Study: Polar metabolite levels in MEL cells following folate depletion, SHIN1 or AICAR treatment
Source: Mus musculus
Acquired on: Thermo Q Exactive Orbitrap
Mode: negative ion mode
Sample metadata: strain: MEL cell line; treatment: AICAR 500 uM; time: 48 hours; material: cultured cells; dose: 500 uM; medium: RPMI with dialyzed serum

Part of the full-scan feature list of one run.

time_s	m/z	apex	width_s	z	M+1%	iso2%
368	157.014	6.8e4	30	-	-	-
369	393.050	3.7e5	32	-	-	-
369	364.041	1.1e5	35	-	-	-
371	391.032	3.5e5	22	-	-	-
371	325.041	2.4e5	51	1	13	-
371	368.047	1.7e5	29	-	-	-
371	348.062	1.7e5	17	-	-	-
371	280.030	6.9e4	22	-	-	-
372	102.019	4.4e5	30	-	-	-
372	275.088	1.2e5	26	-	-	-
372	381.031	1.1e5	24	-	-	-
372	390.036	8.6e4	22	-	-	-
372	96.009	7.0e4	56	-	-	-
372	281.014	7.0e4	26	-	-	-
373	112.988	8.6e5	20	1	5	-
373	141.019	2.9e5	19	-	-	-
373	165.040	2.1e5	101	-	-	-
373	374.035	2.1e5	36	-	-	-
373	194.991	1.5e5	23	-	-	-
373	410.057	7.9e4	24	-	-	-
373	390.048	7.6e4	37	-	-	-
373	162.012	7.0e4	46	-	-	-
373	157.033	6.9e4	52	-	-	-
375	85.029	6.7e5	35	-	-	-
375	349.058	5.9e5	19	1	13	-
375	289.037	5.2e5	32	-	-	-
375	353.036	2.2e5	36	1	15	-
375	247.062	1.3e5	12	-	-	-
375	384.050	1.1e5	26	-	-	-
375	382.062	7.5e4	22	-	-	-
376	347.025	9.3e5	23	1	14	4
376	363.037	8.1e5	35	-	-	-
376	226.996	6.8e5	27	1	8	35
376	321.063	3.3e5	19	1	12	-
376	362.041	2.3e5	29	-	-	-
376	83.014	2.1e5	37	-	-	-
376	411.041	1.9e5	32	-	-	-
376	288.041	1.2e5	27	-	-	-
378	156.030	1.0e6	59	-	-	-
378	236.004	7.0e5	71	-	-	-
378	365.036	4.6e5	29	1	12	-
378	255.018	2.9e5	66	-	-	-
378	394.051	1.1e5	27	-	-	-
378	381.048	7.8e4	29	-	-	-
381	124.004	3.5e5	42	-	-	-
381	364.052	2.7e5	30	1	20	-
381	231.014	2.2e5	55	-	-	-
381	165.029	1.6e5	58	-	-	-
381	308.025	1.2e5	36	-	-	-
381	319.030	8.9e4	88	-	-	-
381	409.042	8.3e4	29	-	-	-
381	327.056	7.8e4	40	-	-	-
382	185.020	3.7e5	68	1	7	-
382	115.999	1.1e5	84	-	-	-
382	163.017	7.5e4	24	-	-	-
382	200.067	6.9e4	16	-	-	-
383	148.043	4.1e5	22	-	-	-
383	337.041	2.3e5	42	-	-	-
383	199.036	1.7e5	68	-	-	-
383	153.067	1.6e5	17	-	-	-
383	373.105	1.1e5	14	-	-	-
385	154.057	4.6e5	22	-	-	-
386	209.030	1.3e5	46	-	-	-
386	357.056	1.2e5	32	-	-	-
388	111.020	9.3e5	22	-	-	-
388	229.082	4.5e5	43	-	-	-
388	124.004	3.0e5	16	-	-	-
388	373.062	9.9e4	35	-	-	-
388	256.019	9.3e4	43	-	-	-
388	206.030	7.6e4	128	-	-	-
389	186.045	4.2e5	42	1	8	-
389	243.014	1.5e5	39	-	-	-
391	335.042	8.4e5	64	1	11	-
391	115.020	8.1e4	46	-	-	-
391	178.072	8.0e4	29	-	-	-
392	334.046	2.1e5	54	-	-	-
392	100.040	1.1e5	30	-	-	-
395	260.046	4.2e5	42	-	-	-
395	139.051	3.2e5	14	1	7	-
395	215.067	1.5e5	59	-	-	-
395	188.045	1.2e5	38	-	-	-
396	157.062	5.3e5	14	1	7	-
398	212.067	5.0e5	17	1	10	-
399	228.051	9.3e4	59	-	-	-
401	222.098	5.6e5	16	1	10	-
401	309.046	2.2e5	44	1	15	-
401	394.116	9.3e4	13	-	-	-
402	354.068	1.1e5	38	-	-	-
407	362.053	3.7e5	22	-	-	-
407	361.057	1.0e5	16	-	-	-
408	253.031	1.9e5	31	-	-	-
408	266.998	1.1e5	76	-	-	-
408	243.062	7.7e4	150	-	-	-
412	333.062	9.3e4	20	-	-	-
415	334.058	3.8e5	21	-	-	-
418	105.019	4.2e5	24	-	-	-
418	300.036	3.9e5	65	-	-	-
418	208.009	1.9e5	32	-	-	-
418	270.101	1.3e5	63	-	-	-
418	248.002	1.1e5	32	-	-	-
421	242.015	1.6e5	36	-	-	-
421	117.004	1.4e5	55	-	-	-
421	200.104	9.8e4	29	-	-	-
421	209.066	9.3e4	81	-	-	-
424	306.063	1.0e6	16	-	-	-
424	305.067	2.7e5	14	-	-	-
424	132.982	1.6e5	43	-	-	-
424	224.004	1.2e5	29	-	-	-
424	305.098	9.9e4	16	-	-	-
426	134.046	8.2e5	15	1	5	-
426	74.025	1.2e5	18	-	-	-
426	146.966	7.9e4	17	-	-	-
428	99.006	2.6e5	46	-	-	-
428	114.056	1.9e5	7	-	-	-
431	347.036	5.4e5	58	-	-	-
431	141.017	4.6e5	32	-	-	-
431	159.015	2.7e5	40	-	-	-
431	174.992	1.9e5	21	-	-	-
431	217.003	1.9e5	18	-	-	-
431	239.987	7.4e4	17	-	-	-
431	283.078	7.4e4	23	-	-	-
433	307.067	9.2e5	16	-	-	-
433	201.025	8.4e5	22	1	9	-
433	231.050	5.9e5	16	-	-	-
433	287.051	1.9e5	18	-	-	-
433	217.083	1.2e5	9	-	-	-
433	299.064	1.0e5	7	-	-	-
433	411.040	9.5e4	9	-	-	-
435	258.061	5.6e5	14	-	-	-
435	259.057	3.9e5	26	-	-	-
435	364.088	2.7e5	11	-	-	-
435	335.035	2.0e5	9	-	-	-
435	301.031	2.0e5	39	-	-	-
435	150.017	1.6e5	7	-	-	-
437	173.026	1.1e6	9	-	-	-
437	132.030	1.1e6	11	-	-	-
437	350.109	9.8e5	11	-	-	-
437	146.009	9.7e5	11	-	-	-
437	202.011	8.6e5	7	-	-	-
437	250.020	8.3e5	9	-	-	-
437	311.026	8.1e5	7	-	-	-
437	125.996	7.3e5	9	-	-	-
437	74.025	7.3e5	9	-	-	-
437	260.040	6.7e5	14	-	-	-
437	218.030	6.6e5	18	-	-	-
437	146.046	5.7e5	11	-	-	-
437	293.051	5.3e5	14	-	-	-
437	335.061	5.0e5	11	-	-	-
437	300.072	5.0e5	14	-	-	-
437	247.026	4.5e5	7	-	-	-
437	236.041	4.4e5	9	-	-	-
437	265.001	4.2e5	9	-	-	-
437	202.035	4.2e5	11	-	-	-
437	193.035	4.0e5	11	-	-	-
437	170.009	3.9e5	11	-	-	-
437	119.035	3.5e5	29	-	-	-
437	302.051	3.2e5	18	-	-	-
437	259.129	3.2e5	11	-	-	-
437	231.062	2.9e5	9	-	-	-
437	199.024	2.7e5	11	-	-	-
437	112.017	2.6e5	7	-	-	-
437	156.007	2.6e5	11	-	-	-
437	232.046	2.6e5	9	-	-	-
437	131.035	2.3e5	11	-	-	-
437	361.042	2.2e5	9	-	-	-
437	286.056	2.1e5	11	-	-	-
437	264.072	2.1e5	14	-	-	-
437	274.056	2.1e5	14	-	-	-
437	327.035	2.1e5	9	-	-	-
437	139.015	2.0e5	11	-	-	-
437	348.038	2.0e5	16	-	-	-
437	212.067	2.0e5	9	-	-	-
437	280.067	1.9e5	9	-	-	-
437	100.004	1.9e5	23	-	-	-
437	140.011	1.8e5	9	-	-	-
437	90.028	1.8e5	11	-	-	-
437	295.067	1.8e5	11	-	-	-
437	204.051	1.7e5	14	-	-	-
437	255.062	1.6e5	11	-	-	-
437	278.051	1.6e5	14	-	-	-
437	128.011	1.5e5	9	-	-	-
437	183.041	1.5e5	11	-	-	-
437	322.077	1.4e5	11	-	-	-
437	152.035	1.4e5	14	-	-	-
437	199.072	1.4e5	7	-	-	-
437	259.046	1.2e5	11	-	-	-
437	235.057	1.2e5	7	-	-	-
437	289.067	1.1e5	23	-	-	-
440	259.025	1.1e6	7	-	-	-
440	408.059	9.7e5	9	-	-	-
440	113.035	9.4e5	11	-	-	-
440	148.985	9.2e5	11	-	-	-
440	397.039	7.7e5	9	-	-	-
440	200.020	7.1e5	11	-	-	-
440	275.040	6.9e5	11	-	-	-
440	219.014	6.7e5	11	-	-	-
440	189.004	6.1e5	11	-	-	-
440	322.041	6.0e5	7	-	-	-
440	364.051	5.3e5	11	-	-	-
440	263.040	5.2e5	14	-	-	-
440	259.009	5.1e5	11	-	-	-
440	139.999	5.0e5	21	-	-	-
440	187.038	4.6e5	9	-	-	-
440	112.051	4.6e5	9	-	-	-
440	245.030	4.3e5	16	-	-	-
440	156.030	4.2e5	11	-	-	-
440	407.063	3.9e5	9	-	-	-
440	161.045	3.8e5	9	-	-	-
440	333.057	3.7e5	11	-	-	-
440	361.032	3.6e5	7	-	-	-
440	320.042	3.4e5	11	-	-	-
440	101.005	3.4e5	9	-	-	-
440	349.041	3.2e5	14	-	-	-
440	238.020	3.2e5	9	-	-	-
440	344.062	3.0e5	11	-	-	-
440	345.057	2.8e5	9	-	-	-
440	290.051	2.8e5	14	-	-	-
440	187.044	2.8e5	9	-	-	-
440	379.051	2.7e5	14	-	-	-
440	192.051	2.3e5	11	-	-	-
440	332.062	2.2e5	18	-	-	-
440	180.975	2.2e5	9	-	-	-
440	251.040	2.1e5	9	-	-	-
440	126.019	2.1e5	25	-	-	-
440	154.014	1.9e5	14	-	-	-
440	313.067	1.5e5	9	-	-	-
440	303.083	1.4e5	14	-	-	-
440	168.030	1.1e5	14	-	-	-
440	349.088	9.9e4	21	-	-	-
442	101.024	8.0e5	16	-	-	-
442	351.057	6.4e5	11	-	-	-
442	173.056	6.3e5	11	-	-	-
442	171.041	4.6e5	14	-	-	-
442	245.011	4.4e5	9	-	-	-
442	221.066	4.0e5	14	-	-	-
442	86.001	3.7e5	11	-	-	-
442	323.061	3.7e5	16	-	-	-
442	116.983	2.9e5	18	-	-	-
442	393.048	2.6e5	11	-	-	-
442	362.073	2.3e5	14	-	-	-
442	243.014	2.1e5	11	-	-	-
442	242.030	1.9e5	9	-	-	-
442	292.067	1.7e5	18	-	-	-
442	316.067	1.7e5	18	-	-	-
442	309.046	1.0e5	11	-	-	-
442	88.040	8.9e4	18	-	-	-
444	329.062	8.3e5	14	-	-	-
444	275.021	7.0e5	11	-	-	-
444	112.988	5.6e5	11	-	-	-
444	87.009	5.4e5	25	-	-	-
444	151.026	5.1e5	9	-	-	-
444	303.035	4.9e5	9	-	-	-
444	334.022	4.8e5	7	-	-	-
444	387.037	4.2e5	11	-	-	-
444	423.058	3.8e5	11	-	-	-
444	71.014	3.5e5	21	-	-	-
444	116.035	3.1e5	18	-	-	-
444	160.025	3.1e5	18	-	-	-
444	374.042	2.9e5	9	-	-	-
444	162.040	2.0e5	16	-	-	-
444	374.072	1.3e5	11	-	-	-
444	504.079	1.3e5	8	-	-	-
444	268.057	1.2e5	9	-	-	-
444	273.072	1.2e5	16	-	-	-
444	187.097	1.1e5	9	-	-	-
444	100.988	8.9e4	14	-	-	-
447	283.057	9.7e5	14	-	-	-
447	231.014	8.6e5	16	-	-	-
447	315.016	7.4e5	7	-	-	-
447	367.051	5.5e5	11	-	-	-
447	361.022	5.5e5	9	-	-	-
447	388.052	4.7e5	14	-	-	-
447	348.025	3.8e5	7	-	-	-
447	333.026	2.7e5	9	-	-	-
447	217.016	2.1e5	11	-	-	-
447	123.902	2.0e5	18	-	-	-
447	368.046	1.8e5	9	-	-	-
447	331.011	1.8e5	9	-	-	-
447	86.025	1.1e5	16	-	-	-
447	135.971	1.0e5	9	-	-	-
447	327.047	1.0e5	9	-	-	-
447	403.032	7.7e4	9	-	-	-
447	314.051	7.7e4	9	-	-	-
447	298.068	7.3e4	9	-	-	-
449	85.029	6.1e5	14	-	-	-
449	345.027	5.5e5	11	-	-	-
449	99.020	5.0e5	11	-	-	-
449	141.030	3.6e5	11	-	-	-
449	372.970	3.6e5	9	-	-	-
449	335.042	3.3e5	9	-	-	-
449	363.037	3.3e5	9	-	-	-
449	305.051	1.8e5	14	-	-	-
449	379.032	1.6e5	9	-	-	-
449	126.905	1.4e5	9	-	-	-
449	344.031	1.3e5	11	-	-	-
449	256.993	1.2e5	14	-	-	-
449	131.046	1.1e5	9	-	-	-
449	139.003	7.1e4	9	-	-	-
451	289.020	7.4e5	27	-	-	-
451	285.072	5.3e5	11	-	-	-
451	100.985	5.2e5	53	-	-	-
451	294.993	4.1e5	11	-	-	-
451	405.048	3.6e5	11	-	-	-
451	277.056	2.8e5	34	-	-	-
451	172.958	2.2e5	16	-	-	-
451	406.042	2.0e5	11	-	-	-
451	410.563	1.7e5	14	-	-	-
451	175.035	1.5e5	11	-	-	-
451	220.046	1.5e5	11	-	-	-
451	103.999	1.5e5	11	-	-	-
451	204.027	1.5e5	9	-	-	-
451	110.024	1.3e5	18	-	-	-
451	209.030	1.3e5	18	-	-	-
451	461.074	1.2e5	9	-	-	-
451	121.029	1.1e5	14	-	-	-
451	179.056	1.1e5	14	-	-	-
451	429.078	1.1e5	11	-	-	-
451	243.062	8.8e4	9	-	-	-
453	304.035	8.9e5	9	-	-	-
453	247.045	8.4e5	11	-	-	-
453	189.021	7.8e5	16	-	-	-
453	320.062	7.5e5	43	1	15	-
453	259.093	7.0e5	14	-	-	-
453	114.019	6.2e5	16	-	-	-
453	361.058	5.4e5	9	-	-	-
453	277.037	3.6e5	9	-	-	-
453	364.081	3.5e5	16	-	-	-
453	288.072	3.4e5	16	-	-	-
453	215.019	3.4e5	9	-	-	-
453	263.021	2.9e5	7	-	-	-
453	202.048	1.1e5	11	-	-	-
453	100.040	1.1e5	16	-	-	-
453	201.051	1.0e5	14	-	-	-
453	203.036	1.0e5	9	-	-	-
453	234.061	9.3e4	14	-	-	-
453	306.046	8.6e4	9	-	-	-
453	109.040	7.5e4	9	-	-	-
456	288.053	7.7e5	9	1	14	-
456	784.153	5.9e5	14	1	25	-
456	208.993	5.5e5	27	-	-	-
456	76.970	3.1e5	18	-	-	-
456	171.030	2.9e5	30	-	-	-
456	391.571	2.2e5	11	-	-	-
456	259.026	2.2e5	11	-	-	-
456	185.056	2.1e5	21	-	-	-
456	299.040	2.0e5	11	-	-	-
456	293.032	1.8e5	7	-	-	-
456	164.056	7.2e4	11	-	-	-
458	144.030	4.6e5	16	-	-	-
458	297.046	3.7e5	16	-	-	-
458	189.090	3.4e5	9	-	-	-
458	165.019	3.2e5	50	-	-	-
458	255.035	2.3e5	18	-	-	-
458	269.029	1.7e5	9	-	-	-
458	319.078	1.5e5	21	-	-	-
460	104.990	7.2e5	11	-	-	-
460	153.019	6.5e5	16	-	-	-
460	105.031	4.2e5	14	-	-	-
460	187.072	3.7e5	16	-	-	-
460	105.038	2.3e5	11	-	-	-
460	214.035	2.1e5	21	-	-	-
460	262.064	2.1e5	16	-	-	-
460	101.005	1.9e5	21	-	-	-
460	192.051	1.1e5	9	-	-	-
463	72.993	8.1e5	14	-	-	-
463	211.045	7.0e5	11	-	-	-
463	131.015	5.1e5	21	-	-	-
463	420.144	4.5e5	16	-	-	-
463	333.045	4.0e5	32	-	-	-
463	119.035	3.6e5	16	-	-	-
463	254.000	2.9e5	7	-	-	-
463	293.175	2.1e5	53	-	-	-
463	146.975	1.9e5	11	-	-	-
463	204.087	1.9e5	16	-	-	-
463	105.281	1.8e5	9	-	-	-
463	367.014	1.4e5	9	-	-	-
465	219.022	9.6e5	16	-	-	-
465	105.025	7.5e5	14	-	-	-
465	330.979	6.0e5	16	-	-	-
465	105.011	5.3e5	14	-	-	-
465	353.092	4.9e5	37	-	-	-
465	215.067	2.0e5	34	-	-	-
465	219.118	1.7e5	16	-	-	-
465	144.999	1.7e5	11	-	-	-
465	233.047	1.5e5	21	-	-	-
467	318.046	5.5e5	18	-	-	-
467	328.078	3.4e5	18	-	-	-
467	164.986	2.2e5	18	-	-	-
469	130.019	1.5e5	11	-	-	-
469	91.022	1.1e5	21	-	-	-
472	319.046	7.3e5	21	-	-	-
472	291.035	5.9e5	18	-	-	-
472	240.014	4.7e5	18	-	-	-
472	294.082	3.9e5	16	-	-	-
472	216.051	3.9e5	27	-	-	-
472	297.009	3.4e5	23	-	-	-
472	388.052	3.0e5	16	-	-	-
472	255.232	2.3e5	50	-	-	-
472	193.046	1.7e5	14	-	-	-
472	134.045	1.3e5	9	-	-	-
